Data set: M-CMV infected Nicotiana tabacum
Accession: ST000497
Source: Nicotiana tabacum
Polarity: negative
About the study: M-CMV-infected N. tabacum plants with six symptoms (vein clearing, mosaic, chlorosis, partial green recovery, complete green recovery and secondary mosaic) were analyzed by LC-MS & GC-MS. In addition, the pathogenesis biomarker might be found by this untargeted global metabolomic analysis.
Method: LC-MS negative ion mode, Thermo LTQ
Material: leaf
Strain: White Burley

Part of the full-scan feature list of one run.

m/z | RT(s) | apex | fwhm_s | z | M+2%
633.3 | 288 | 7.6e2 | 9 | - | -
339.2 | 288 | 6.1e2 | 8 | - | -
772.4 | 288 | 6.1e2 | 4 | - | -
707.3 | 288 | 2.1e3 | 3 | 1 | -
561.4 | 288 | 2.0e3 | 2 | - | -
423.3 | 288 | 1.9e3 | 2 | 1 | -
709.4 | 288 | 1.9e3 | 2 | - | -
835.4 | 288 | 1.8e3 | 4 | 1 | -
548.8 | 288 | 1.7e3 | 2 | - | -
562.4 | 288 | 1.6e3 | 3 | - | -
632.4 | 288 | 1.1e3 | 4 | - | -
526.3 | 288 | 1.0e3 | 3 | - | -
718.7 | 288 | 9.9e2 | 6 | - | -
711.5 | 288 | 9.0e2 | 5 | - | -
800.9 | 288 | 7.0e2 | 7 | - | -
265.1 | 289 | 1.2e3 | 6 | - | -
695.3 | 289 | 9.8e2 | 4 | - | -
852.5 | 289 | 6.2e2 | 7 | - | -
575.3 | 289 | 2.2e3 | 2 | 1 | -
307.3 | 289 | 2.1e3 | 3 | - | -
456.4 | 289 | 6.4e2 | 4 | - | -
111.1 | 290 | 2.4e3 | 10 | - | -
808.8 | 290 | 1.4e3 | 2 | - | -
228.3 | 290 | 1.3e3 | 6 | - | -
869.3 | 290 | 6.6e2 | 7 | - | -
311.2 | 290 | 4.6e3 | 2 | - | -
629.3 | 290 | 2.5e3 | 2 | 1 | -
850.4 | 290 | 1.6e3 | 2 | 1 | -
469.3 | 290 | 1.0e3 | 3 | - | -
210.1 | 290 | 7.1e2 | 30 | - | -
493.0 | 290 | 6.7e2 | 2 | - | -
788.6 | 291 | 1.8e3 | 4 | 1 | -
383.3 | 291 | 1.3e3 | 2 | - | -
790.5 | 291 | 1.2e3 | 6 | - | -
693.4 | 291 | 1.2e3 | 2 | 1 | -
517.3 | 291 | 1.0e3 | 6 | 1 | -
204.1 | 291 | 7.6e2 | 3 | - | -
653.5 | 291 | 7.5e2 | 4 | - | -
375.2 | 291 | 6.5e2 | 6 | - | -
109.0 | 291 | 2.8e3 | 122 | - | -
299.2 | 291 | 1.9e3 | 2 | - | -
617.4 | 291 | 1.7e3 | 4 | 1 | -
791.5 | 291 | 1.6e3 | 4 | 1 | -
658.8 | 291 | 1.2e3 | 4 | - | -
661.2 | 291 | 1.1e3 | 5 | - | -
314.4 | 291 | 8.7e2 | 3 | - | -
811.5 | 291 | 8.6e2 | 8 | - | -
818.5 | 291 | 5.9e2 | 2 | - | -
645.4 | 292 | 2.8e3 | 2 | - | -
291.2 | 292 | 1.7e3 | 2 | - | -
278.6 | 292 | 8.8e2 | 7 | - | -
643.4 | 292 | 7.9e2 | 8 | - | -
403.3 | 292 | 7.2e2 | 3 | - | -
778.8 | 292 | 7.2e2 | 4 | - | -
430.5 | 292 | 6.8e2 | 7 | - | -
815.4 | 292 | 6.3e2 | 8 | - | -
287.2 | 292 | 1.2e3 | 3 | - | -
616.6 | 292 | 8.7e2 | 4 | - | -
352.4 | 292 | 7.3e2 | 5 | - | -
669.4 | 293 | 3.0e3 | 2 | 1 | -
521.5 | 293 | 1.7e3 | 7 | - | -
489.1 | 293 | 1.5e3 | 2 | - | -
584.4 | 293 | 1.2e3 | 4 | 1 | -
413.2 | 293 | 6.7e2 | 4 | - | -
505.4 | 293 | 5.1e3 | 2 | 1 | -
425.1 | 293 | 3.7e3 | 2 | 1 | -
197.1 | 293 | 3.0e3 | 3 | - | -
328.4 | 293 | 2.2e3 | 2 | - | -
615.3 | 293 | 1.5e3 | 3 | - | -
429.1 | 293 | 7.9e2 | 9 | - | -
989.3 | 293 | 7.5e2 | 5 | - | -
611.3 | 293 | 7.1e2 | 12 | 1 | -
641.5 | 293 | 6.4e2 | 11 | - | -
358.4 | 293 | 6.2e2 | 4 | - | -
849.3 | 293 | 6.1e2 | 4 | - | -
546.2 | 293 | 6.0e2 | 3 | - | -
482.4 | 294 | 2.5e3 | 3 | - | -
325.3 | 294 | 2.4e3 | 3 | - | -
550.4 | 294 | 1.2e3 | 4 | - | -
824.5 | 294 | 1.2e3 | 3 | - | -
355.3 | 294 | 9.4e2 | 4 | - | -
602.6 | 294 | 7.5e2 | 3 | - | -
377.3 | 294 | 7.3e2 | 3 | - | -
757.4 | 294 | 6.9e2 | 6 | - | -
515.3 | 294 | 5.9e2 | 5 | - | -
423.3 | 294 | 3.0e3 | 2 | - | -
870.2 | 294 | 2.8e3 | 2 | - | -
699.2 | 294 | 2.3e3 | 2 | 1 | -
381.2 | 294 | 2.2e3 | 3 | - | -
382.1 | 294 | 2.0e3 | 2 | - | -
659.3 | 294 | 1.0e3 | 11 | - | -
905.5 | 294 | 7.6e2 | 7 | - | -
491.2 | 294 | 6.6e2 | 5 | - | -
520.6 | 294 | 6.3e2 | 10 | - | -
561.2 | 294 | 6.0e2 | 5 | - | -
697.2 | 295 | 2.9e3 | 2 | - | -
845.7 | 295 | 1.3e3 | 5 | - | -
985.7 | 295 | 7.5e2 | 2 | - | -
938.6 | 295 | 7.5e2 | 10 | - | -
804.3 | 295 | 7.2e2 | 7 | - | -
